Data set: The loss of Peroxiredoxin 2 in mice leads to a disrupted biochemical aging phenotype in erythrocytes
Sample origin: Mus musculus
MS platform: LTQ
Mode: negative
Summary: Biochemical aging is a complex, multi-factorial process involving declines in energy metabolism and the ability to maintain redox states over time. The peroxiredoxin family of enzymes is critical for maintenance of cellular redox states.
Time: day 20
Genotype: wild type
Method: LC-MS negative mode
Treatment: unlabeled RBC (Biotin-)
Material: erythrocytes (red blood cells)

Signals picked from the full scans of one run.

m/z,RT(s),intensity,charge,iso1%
632.6,331,1.2e4,-,-
396.4,331,1.1e4,-,-
109.1,331,1.0e4,-,-
389.4,331,8.9e3,-,-
356.5,331,6.9e3,-,-
538.6,331,6.9e3,-,-
565.5,331,6.7e3,-,-
354.4,331,6.6e3,-,-
422.5,331,6.2e3,-,-
751.3,331,5.9e3,-,-
627.2,331,5.0e3,-,-
136.2,331,4.8e3,-,-
617.9,331,3.1e3,-,-
360.4,332,1.4e4,-,-
496.5,332,6.6e3,-,-
641.9,332,5.4e3,-,-
508.6,332,5.1e3,-,-
661.5,332,4.5e3,-,-
688.3,332,4.5e3,-,-
848.5,332,4.4e3,-,-
551.8,332,4.0e3,-,-
450.3,332,4.0e3,-,-
499.7,332,3.3e3,-,-
477.4,332,9.1e3,-,-
463.4,332,7.9e3,-,-
415.2,332,7.5e3,-,-
342.3,332,7.4e3,-,-
401.3,332,6.7e3,-,-
887.6,332,4.4e3,-,-
274.1,332,3.4e3,-,-
193.2,332,2.9e3,-,-
714.7,332,2.6e3,-,-
861.7,332,1.2e4,-,-
375.4,332,8.1e3,-,-
595.2,332,5.8e3,-,-
837.2,332,5.5e3,-,-
384.8,332,5.3e3,-,-
196.2,332,4.7e3,-,-
436.5,332,3.2e3,-,-
703.6,332,3.2e3,-,-
